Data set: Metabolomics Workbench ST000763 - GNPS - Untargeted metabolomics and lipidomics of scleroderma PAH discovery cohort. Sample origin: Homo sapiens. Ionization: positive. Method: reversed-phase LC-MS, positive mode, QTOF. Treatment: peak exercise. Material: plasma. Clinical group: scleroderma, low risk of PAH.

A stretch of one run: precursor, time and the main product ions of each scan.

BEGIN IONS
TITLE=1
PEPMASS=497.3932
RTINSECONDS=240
59.0637 69
398.2947 14
415.2611 100
END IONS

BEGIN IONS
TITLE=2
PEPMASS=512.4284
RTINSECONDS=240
74.1009 15
100.1120 5
125.0531 4
133.0864 30
137.0593 12
139.0716 4
149.1325 4
153.0571 6
193.1175 7
231.0797 8
323.2123 9
327.2001 54
327.2194 12
343.3348 12
381.3403 6
417.3334 20
435.3585 14
449.3635 7
495.3399 4
495.3695 100
495.4117 11
495.4525 11
END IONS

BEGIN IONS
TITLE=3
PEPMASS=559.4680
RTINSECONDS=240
165.0912 7
275.2710 4
355.2734 5
397.2884 11
429.3661 39
447.3820 6
447.3970 3
541.4075 13
541.4561 9
559.4680 100
END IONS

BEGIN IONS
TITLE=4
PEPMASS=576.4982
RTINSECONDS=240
81.0714 2
123.1178 3
135.1160 2
159.1164 4
174.1418 3
207.2080 3
279.2315 40
353.3221 3
371.3361 2
417.3655 2
429.3379 3
429.3827 3
431.3713 4
443.3372 2
523.4516 3
531.2712 7
541.4483 11
541.4712 5
559.3793 2
559.4025 2
559.4682 95
576.4910 100
END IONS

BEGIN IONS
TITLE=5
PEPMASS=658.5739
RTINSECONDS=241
100.1129 33
119.0795 3
317.1775 6
367.1915 6
385.2171 6
439.3876 7
595.4206 27
598.4233 52
641.5098 16
658.5676 100
END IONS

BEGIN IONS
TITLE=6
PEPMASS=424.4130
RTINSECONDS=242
83.0866 10
89.0614 22
100.1126 82
133.0843 18
180.1709 18
208.1670 20
239.1491 85
308.2545 7
323.2266 9
325.1928 7
325.2843 100
325.3238 10
337.2285 9
382.2356 15
389.3629 6
406.3762 19
407.2245 8
407.3000 10
407.3085 6
407.3319 52
407.3822 26
424.4190 28
END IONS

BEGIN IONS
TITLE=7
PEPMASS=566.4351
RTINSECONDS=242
88.0785 1
88.1118 15
100.1142 2
123.1107 1
135.1186 2
147.1164 2
153.0564 2
161.1337 3
163.1618 2
175.1525 5
215.1808 2
243.2078 2
245.2154 2
257.2294 1
369.3505 100
411.2683 3
419.3533 5
461.3568 3
479.3693 27
513.4628 2
549.3771 2
549.4901 3
END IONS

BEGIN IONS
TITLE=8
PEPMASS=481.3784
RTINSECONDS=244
153.0577 7
154.0563 6
238.1511 3
256.9999 6
281.2004 4
289.2089 4
295.2146 7
308.2365 7
323.2522 5
393.3270 4
413.2663 5
419.3607 4
420.3589 4
421.0064 10
421.3372 6
421.3600 22
421.3886 3
428.3546 3
463.2868 3
463.3728 23
464.1651 3
481.3844 100
END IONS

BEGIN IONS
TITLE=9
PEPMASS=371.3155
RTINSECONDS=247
57.0737 12
59.0646 22
83.0594 2
88.1107 2
101.0625 18
111.0436 32
129.0530 90
147.0614 20
147.0755 7
241.1809 18
259.1911 22
259.2013 10
371.3122 100
END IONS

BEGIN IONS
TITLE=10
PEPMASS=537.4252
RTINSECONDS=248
59.0630 17
88.1147 1
100.1070 1
417.2910 2
477.3073 4
537.4229 100
END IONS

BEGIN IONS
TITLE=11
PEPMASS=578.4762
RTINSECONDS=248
100.1131 10
151.0735 2
153.0532 6
165.0886 3
237.1477 3
251.1619 3
265.1809 3
279.1935 5
293.2123 6
307.2271 5
321.2411 4
335.2602 4
377.2744 3
391.3208 6
419.3510 26
460.3050 2
461.3622 18
479.3707 100
525.4614 2
543.4756 9
561.4844 36
578.4774 93
END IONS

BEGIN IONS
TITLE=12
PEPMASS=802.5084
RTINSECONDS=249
59.0626 44
184.0743 100
698.3316 34
702.4741 68
784.5613 54
END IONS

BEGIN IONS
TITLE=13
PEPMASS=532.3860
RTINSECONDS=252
85.1022 14
98.9727 15
125.0609 17
129.0973 17
135.1183 13
171.1324 19
193.1880 15
251.2335 16
277.2104 19
333.3167 27
351.2597 56
352.2571 77
353.3003 100
370.3257 74
403.2279 22
412.2653 50
472.3529 67
473.3611 24
488.2125 25
497.2904 33
515.3655 84
515.3818 14
END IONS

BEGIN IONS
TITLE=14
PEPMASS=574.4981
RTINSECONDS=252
59.0628 6
99.1160 4
100.1140 11
177.1612 4
209.1910 7
237.2101 7
293.2765 7
311.2966 4
345.2754 6
367.3727 5
401.4151 19
419.4216 48
437.4370 100
465.4272 66
514.1990 5
521.4324 23
521.4670 10
539.4204 10
539.4623 47
557.4141 4
557.4349 9
557.4689 100
END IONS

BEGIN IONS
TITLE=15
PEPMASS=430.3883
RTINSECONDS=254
88.1139 1
98.0981 2
100.1112 2
116.1026 1
156.1371 2
174.1475 15
297.2776 13
412.3682 3
413.3523 1
430.3879 100
END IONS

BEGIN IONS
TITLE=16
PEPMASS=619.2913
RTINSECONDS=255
117.0067 3
361.1570 2
417.2079 1
463.1758 2
533.2173 1
533.2467 2
563.2328 5
563.2512 2
589.2770 26
619.2932 100
END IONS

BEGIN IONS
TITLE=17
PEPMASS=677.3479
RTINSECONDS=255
59.0636 2
100.1148 2
557.1574 2
558.1548 2
558.1765 4
616.1462 1
616.1759 10
617.1768 100
617.4476 1
677.3526 23
END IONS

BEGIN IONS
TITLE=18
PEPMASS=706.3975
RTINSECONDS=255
88.0770 7
88.1142 28
143.1548 3
184.0758 4
644.3160 5
646.1337 5
646.1911 5
706.3956 100
END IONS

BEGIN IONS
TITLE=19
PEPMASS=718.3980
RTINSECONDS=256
83.0863 1
100.1130 16
184.0674 3
184.0751 2
463.3307 1
464.3241 1
464.3407 4
601.3301 1
616.2031 6
617.1968 2
619.1760 1
651.5030 2
718.4003 100
END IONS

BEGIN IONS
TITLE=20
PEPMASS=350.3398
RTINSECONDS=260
57.0748 2
86.1058 1
88.1074 3
98.9854 1
100.1094 4
112.0770 2
154.1230 3
176.9896 2
196.1417 3
225.0989 2
267.1387 4
267.1791 2
290.1149 3
308.1637 4
350.3414 100
END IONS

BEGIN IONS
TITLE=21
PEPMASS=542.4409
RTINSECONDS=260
100.1128 40
196.9762 3
222.9958 11
225.0055 30
235.0321 9
237.0406 8
419.3553 9
477.2886 2
479.3599 2
507.3373 31
507.3698 5
525.3408 2
542.4413 100
END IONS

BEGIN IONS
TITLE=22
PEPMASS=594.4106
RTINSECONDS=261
83.0861 4
88.1187 4
100.1120 49
119.0835 52
123.0825 5
135.0794 7
149.1343 7
179.1735 8
245.2385 14
323.2179 3
419.3449 28
427.2823 10
427.2984 3
428.9645 9
428.9849 9
443.3156 16
457.0148 25
461.3597 25
559.4689 31
559.4916 7
577.3923 100
577.4917 32
END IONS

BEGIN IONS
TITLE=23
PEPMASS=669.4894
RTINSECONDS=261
59.0618 2
86.0971 1
100.1162 1
279.0856 1
279.1017 1
397.2047 1
486.4288 21
606.4538 1
607.3805 2
609.3561 1
609.3962 3
610.4194 26
624.4809 3
667.3641 1
669.4890 100
END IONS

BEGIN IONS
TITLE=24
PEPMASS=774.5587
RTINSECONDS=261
184.0729 20
185.0776 1
756.5497 65
772.0671 1
774.5587 100
END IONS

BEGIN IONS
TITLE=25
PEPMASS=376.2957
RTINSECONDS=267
256.9608 7
293.1631 5
316.0068 11
341.1987 6
341.2457 6
341.3083 6
359.3169 2
374.2679 8
376.2907 100
END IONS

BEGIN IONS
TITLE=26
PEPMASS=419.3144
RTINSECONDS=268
57.0695 9
71.0833 4
71.0909 6
85.1002 8
127.1457 2
149.0230 60
167.0313 6
293.1670 14
336.2361 25
360.3126 25
419.3101 100
END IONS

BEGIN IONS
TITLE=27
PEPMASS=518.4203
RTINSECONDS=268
83.0908 1
100.1107 10
100.1200 2
180.9758 11
359.1867 3
360.3194 100
458.2863 8
474.2495 7
518.4239 29
END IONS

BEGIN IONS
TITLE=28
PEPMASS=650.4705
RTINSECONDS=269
100.1146 1
125.0016 1
149.0220 1
184.0723 31
202.0682 2
205.0982 1
220.0801 8
225.0613 1
239.0785 1
279.1129 1
313.1386 1
313.1523 2
501.3201 1
590.2675 1
590.3910 1
605.3115 28
605.5126 1
633.3033 8
633.5236 1
650.4689 100
END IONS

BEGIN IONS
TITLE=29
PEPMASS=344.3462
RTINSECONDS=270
88.1212 1
98.9847 9
100.1133 1
133.0859 2
152.0580 3
153.0697 1
168.0536 1
174.9897 6
215.0257 6
227.0852 2
228.0934 3
233.0389 4
251.0006 8
251.0303 3
251.0468 2
284.1017 2
327.0054 21
327.0786 88
327.1249 2
327.2009 10
327.2224 1
344.3495 100
END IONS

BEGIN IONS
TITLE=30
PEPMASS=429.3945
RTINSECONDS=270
57.0735 2
67.0563 6
69.0725 3
81.0736 4
88.1103 3
101.1175 1
109.1013 68
127.1099 12
165.0900 5
166.9808 3
179.9976 3
180.9940 5
191.1049 1
263.0715 2
267.2661 9
383.3315 3
393.3698 70
411.3826 100
429.3911 34
END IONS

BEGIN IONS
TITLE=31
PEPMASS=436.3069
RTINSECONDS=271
88.1170 2
147.1126 3
148.1235 2
149.0235 27
149.1242 1
167.0370 3
217.1502 1
261.1528 4
279.1161 1
279.1579 4
307.0512 1
353.1730 2
363.1068 3
374.2669 4
376.2879 19
391.2817 21
391.3141 1
418.1679 8
418.4146 2
419.1634 100
419.3089 3
419.3326 2
END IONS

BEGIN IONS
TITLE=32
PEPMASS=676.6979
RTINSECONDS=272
100.1122 15
124.9981 8
125.1370 4
184.0717 100
185.0763 15
185.0918 3
186.0695 4
280.2703 6
321.3090 8
322.3167 3
338.3450 48
339.3401 39
339.3599 9
557.1422 2
577.3865 9
616.1757 82
617.1696 5
617.1854 7
658.5424 10
END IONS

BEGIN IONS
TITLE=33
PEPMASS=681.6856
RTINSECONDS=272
59.0702 2
344.3354 4
344.3503 13
621.3063 100
621.4142 23
664.4659 27
END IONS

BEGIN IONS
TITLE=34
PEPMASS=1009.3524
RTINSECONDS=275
481.0779 2
896.2301 2
897.2289 32
952.2954 1
953.2921 23
1009.3539 100
END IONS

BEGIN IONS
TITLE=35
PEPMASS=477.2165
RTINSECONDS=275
57.0746 1
147.0203 2
147.1163 2
159.0785 2
193.0430 2
197.1333 2
205.0437 2
213.1612 3
215.1426 10
223.0511 15
241.0600 2
243.1739 4
271.2065 16
279.1133 24
281.1306 2
297.1274 2
305.0327 11
335.1767 51
343.0898 2
361.0961 35
417.1586 100
477.2133 6
END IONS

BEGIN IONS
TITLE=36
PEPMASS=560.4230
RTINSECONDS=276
88.0772 5
88.1133 44
165.0903 3
361.1905 15
417.1457 2
417.2538 11
473.3396 7
525.2004 7
525.4139 7
560.4193 100
END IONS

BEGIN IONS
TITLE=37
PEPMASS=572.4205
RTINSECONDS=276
100.1137 14
215.1422 2
223.0504 4
271.2006 6
279.1291 3
305.0432 1
335.1644 3
335.1808 9
361.0961 9
361.1831 6
417.1610 43
417.2624 2
473.2257 5
473.3152 37
572.4160 100
END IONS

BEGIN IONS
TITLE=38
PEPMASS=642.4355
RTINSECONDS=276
105.0686 2
119.0878 9
239.2357 5
272.2070 3
280.1180 2
337.1843 3
357.2589 2
385.2950 11
456.1309 2
487.3470 5
505.3268 5
505.3533 17
511.1860 5
512.1948 7
513.1959 16
568.2583 7
569.2521 11
569.2839 3
624.3275 2
625.3203 100
625.4055 57
642.4294 27
END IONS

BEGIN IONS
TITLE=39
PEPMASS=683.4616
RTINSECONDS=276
271.2068 2
279.1102 2
335.1773 2
336.1826 4
337.1794 2
454.1230 4
455.1241 4
500.4390 5
509.1804 3
510.1856 13
511.1924 16
565.2463 2
566.2535 9
567.2535 20
610.2763 2
621.3024 2
622.3102 18
623.3137 100
623.4219 2
624.4333 6
643.2934 2
683.4693 7
END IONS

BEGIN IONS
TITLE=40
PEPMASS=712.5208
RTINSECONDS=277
88.0777 6
88.1147 30
89.0806 2
89.1166 12
90.1208 2
92.0735 7
184.0709 11
243.1805 3
509.1908 30
609.3109 6
614.4413 5
621.3037 54
622.3083 3
625.3205 10
627.4171 3
643.2861 4
643.3077 8
644.3062 8
668.3161 26
668.4492 5
694.3633 71
712.5148 100
END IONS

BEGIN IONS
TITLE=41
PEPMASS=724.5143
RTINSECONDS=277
100.1121 8
101.1112 4
102.1288 33
103.0860 5
103.1321 11
104.0731 4
184.0727 23
511.1881 6
566.2413 3
621.3035 10
622.3125 20
623.3145 60
624.3232 3
625.3140 3
667.1904 4
683.2321 100
722.1360 4
END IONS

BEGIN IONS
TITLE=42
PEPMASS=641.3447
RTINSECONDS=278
223.0508 1
224.0529 2
272.2088 1
279.1125 1
280.1150 1
281.1181 1
336.1786 2
337.1842 2
454.1208 1
455.1283 3
456.1292 3
510.1913 3
511.1889 10
512.1921 15
567.2479 7
568.2555 15
623.3130 5
624.3172 100
641.3464 17
END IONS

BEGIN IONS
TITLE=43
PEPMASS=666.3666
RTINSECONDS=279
223.0510 2
271.2055 2
279.1128 2
335.1784 2
433.1529 3
453.1206 3
509.1839 12
565.2466 9
621.3088 100
666.3663 90
END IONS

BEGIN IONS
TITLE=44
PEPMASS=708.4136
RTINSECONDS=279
88.0762 13
88.1133 100
509.1832 4
565.2461 4
621.3069 37
706.1425 6
END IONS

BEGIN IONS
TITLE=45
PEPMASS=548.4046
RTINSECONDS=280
155.0122 2
376.3923 22
376.4150 1
394.4044 12
474.3625 4
530.3895 12
548.4025 100
END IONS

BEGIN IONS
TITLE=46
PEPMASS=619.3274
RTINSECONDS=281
509.1934 100
END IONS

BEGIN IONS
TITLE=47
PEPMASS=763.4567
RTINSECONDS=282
143.1175 11
143.1539 100
184.0721 1
616.1769 1
621.3032 2
643.2916 1
703.2925 15
722.2451 1
763.4498 47
END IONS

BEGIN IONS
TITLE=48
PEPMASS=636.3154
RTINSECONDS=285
119.0852 1
265.1009 2
281.0880 1
321.1703 1
337.1545 12
509.1825 1
563.2365 4
589.2969 3
591.3962 1
619.2937 100
621.3124 13
636.3213 13
END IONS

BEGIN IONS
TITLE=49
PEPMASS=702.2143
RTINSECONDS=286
73.0495 2
147.0643 2
184.0722 12
207.0293 3
223.0636 13
266.9994 10
281.0495 19
297.0827 10
315.0939 4
341.0187 26
355.0696 48
371.1015 53
429.0874 38
445.1176 39
453.3634 1
503.1049 3
519.1465 2
644.3059 5
667.1779 12
685.1843 2
685.2164 1
702.2114 100
END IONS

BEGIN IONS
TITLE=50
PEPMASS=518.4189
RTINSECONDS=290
55.0573 1
83.0867 5
100.1131 58
280.1930 1
369.3433 1
419.3171 2
430.3343 1
435.2476 1
458.2778 1
458.3127 1
459.2405 1
518.4196 100
END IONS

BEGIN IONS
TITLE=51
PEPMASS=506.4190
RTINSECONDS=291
88.0780 54
88.1123 100
100.1142 2
116.1110 9
127.0868 2
191.1100 6
264.1338 4
319.2254 2
404.3678 16
418.3729 23
418.3945 3
421.2285 3
446.2331 6
446.3722 8
453.2069 15
506.4218 89
END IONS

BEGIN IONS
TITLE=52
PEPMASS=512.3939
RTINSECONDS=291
89.0570 6
95.0856 8
125.0597 10
133.0853 7
155.0656 5
177.1009 5
283.1832 5
327.2036 28
335.3294 5
361.3480 16
373.3126 8
375.3208 37
389.3361 24
391.3582 33
407.3572 58
417.3329 20
419.3481 40
421.3546 12
435.3478 80
449.3599 25
495.3647 69
512.3949 100
END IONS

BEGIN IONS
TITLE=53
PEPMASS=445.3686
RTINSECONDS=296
81.0722 3
109.1013 3
121.1022 3
139.0755 7
149.1340 4
163.1500 4
164.0802 6
165.0916 6
189.1250 3
193.0853 3
203.1024 7
204.1067 5
217.1279 5
289.2859 7
307.2971 8
319.2194 2
341.0060 2
346.0102 2
417.3677 6
427.3630 20
428.3658 54
445.3638 100
END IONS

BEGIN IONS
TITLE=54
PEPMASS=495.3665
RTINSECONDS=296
59.0612 4
125.0571 8
125.0619 4
153.0444 4
153.0697 2
407.3367 10
413.2596 71
419.3387 25
419.3617 51
435.3571 10
495.3634 100
END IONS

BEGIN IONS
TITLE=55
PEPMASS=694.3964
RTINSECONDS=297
74.0972 10
100.1114 1
579.5349 33
621.3025 2
634.1896 1
694.3995 100
END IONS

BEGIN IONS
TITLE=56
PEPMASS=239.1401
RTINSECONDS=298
84.0846 3
105.0345 29
110.0266 7
127.0514 23
127.0735 4
154.0896 2
155.0450 10
163.0709 3
163.0787 6
194.9242 7
197.0901 52
197.1265 9
239.1409 100
END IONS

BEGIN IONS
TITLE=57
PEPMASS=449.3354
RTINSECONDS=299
59.0635 63
350.3379 4
449.3344 100
END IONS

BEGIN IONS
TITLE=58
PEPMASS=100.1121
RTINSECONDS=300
53.0424 4
55.0578 100
83.0877 73
100.1144 63
END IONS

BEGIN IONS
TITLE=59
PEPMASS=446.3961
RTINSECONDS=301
69.0761 3
97.1002 2
100.1134 3
137.0964 4
139.0766 6
140.0788 3
149.0963 3
165.0493 2
165.0912 100
175.1103 3
179.1070 4
189.0943 2
221.1195 3
231.1324 3
289.2951 4
290.2986 4
307.2969 4
308.3109 12
428.3891 47
429.3679 50
429.4049 5
446.4018 14
END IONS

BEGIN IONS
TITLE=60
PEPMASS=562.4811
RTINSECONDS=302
83.0827 3
88.1129 3
100.1128 55
545.4657 6
562.4846 100
END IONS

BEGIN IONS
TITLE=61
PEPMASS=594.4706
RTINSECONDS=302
100.1132 25
397.3970 6
443.3168 9
457.0197 4
594.4761 100
END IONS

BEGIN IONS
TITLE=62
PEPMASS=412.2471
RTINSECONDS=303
55.0583 2
59.0675 3
83.0888 9
100.1135 88
308.1994 6
412.2477 100
END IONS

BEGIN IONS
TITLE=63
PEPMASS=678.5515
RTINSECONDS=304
125.0004 1
184.0728 27
185.0760 14
186.0779 11
187.0797 2
618.1996 1
622.4637 1
660.5251 1
661.5670 1
676.3845 1
678.5499 100
END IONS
